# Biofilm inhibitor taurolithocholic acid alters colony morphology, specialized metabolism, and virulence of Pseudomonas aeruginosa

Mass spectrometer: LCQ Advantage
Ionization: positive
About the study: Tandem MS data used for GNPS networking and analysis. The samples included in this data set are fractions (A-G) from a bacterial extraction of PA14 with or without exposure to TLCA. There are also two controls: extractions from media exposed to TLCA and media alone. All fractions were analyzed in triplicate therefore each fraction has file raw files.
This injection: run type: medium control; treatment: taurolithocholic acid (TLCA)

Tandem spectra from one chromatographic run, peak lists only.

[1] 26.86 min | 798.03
391.10	73
458.88	75
577.14	46
623.49	10
630.32	72
644.80	14
665.82	81
691.88	43
729.59	14
734.43	90
736.26	48
752.20	20
754.00	56
756.48	100
780.03	7
786.52	15
787.88	41
798.38	76

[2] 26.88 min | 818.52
320.54	6
546.04	29
589.53	10
610.18	9
626.84	26
628.10	19
650.56	20
716.19	15
732.56	8
733.22	14
737.42	100
743.50	6
755.02	13
771.02	14
784.13	19
784.98	28
789.36	57
792.41	8
798.80	12
804.48	22
808.77	32
818.33	34

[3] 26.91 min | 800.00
346.69	31
437.73	22
560.91	27
592.15	21
598.06	15
604.81	34
621.92	25
641.95	23
662.25	26
670.91	38
680.62	34
686.99	29
729.23	23
737.62	26
739.39	28
742.92	25
745.38	26
754.17	15
768.59	39
786.02	18
790.70	63
800.34	100

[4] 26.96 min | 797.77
324.91	13
570.90	39
609.15	11
666.55	18
686.23	29
705.37	10
759.28	10
797.49	100

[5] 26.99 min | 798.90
395.87	15
426.62	16
448.14	12
537.45	20
603.07	8
604.08	11
633.43	21
635.41	14
651.79	12
667.84	7
681.31	42
683.15	6
717.24	20
723.92	17
766.79	2
779.35	9
780.09	21
798.92	100

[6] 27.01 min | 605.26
306.36	21
332.87	10
359.42	8
361.40	10
369.50	13
388.11	7
409.53	19
416.14	6
418.24	8
425.34	74
425.96	10
462.75	8
483.01	8
484.33	6
487.43	11
492.97	71
546.44	11
549.07	100
575.19	7
583.54	6
586.93	9
594.96	81

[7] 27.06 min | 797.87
465.21	89
579.41	40
592.26	18
611.29	38
617.19	67
667.78	17
685.40	56
686.05	43
708.26	57
733.82	37
739.75	40
743.30	14
749.34	16
751.04	47
774.71	75
778.21	19
779.34	19
780.50	43
790.69	100

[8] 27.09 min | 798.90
425.21	48
476.52	27
536.48	14
562.59	31
572.50	16
622.08	20
640.76	14
666.37	15
667.90	71
671.51	28
680.57	17
687.29	31
693.93	13
731.77	43
756.66	14
762.55	38
770.21	21
771.99	17
783.94	36
796.05	16
797.30	57
799.25	100

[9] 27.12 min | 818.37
393.59	32
427.29	10
459.20	28
564.67	42
582.13	9
636.12	66
660.68	9
696.19	21
700.44	17
727.29	20
745.65	28
749.61	22
752.85	23
765.06	46
770.86	9
772.57	10
776.11	15
782.14	23
785.94	10
788.04	33
801.05	51
818.12	100

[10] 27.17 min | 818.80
332.50	22
426.79	25
475.01	15
516.78	15
623.08	18
703.12	10
705.19	22
713.97	39
718.38	14
747.34	17
750.32	21
758.25	13
772.10	14
773.14	33
773.98	12
782.66	15
790.47	20
795.12	12
797.19	31
800.61	45
802.41	21
818.67	100

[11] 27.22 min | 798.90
352.00	7
369.81	12
440.68	30
474.95	33
566.53	8
572.48	55
591.34	2
604.29	4
653.36	12
682.11	12
686.16	13
741.29	13
755.44	11
769.93	25
779.85	27
781.33	10
782.22	22
783.04	16
784.65	23
796.47	12
799.20	100

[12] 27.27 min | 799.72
552.49	100
639.26	19
642.42	11
652.84	27
655.25	35
669.10	14
672.78	15
675.66	72
681.01	21
688.01	48
700.78	18
708.30	5
715.34	48
716.34	48
718.33	27
737.15	17
753.76	27
781.98	26
783.16	15
799.66	28
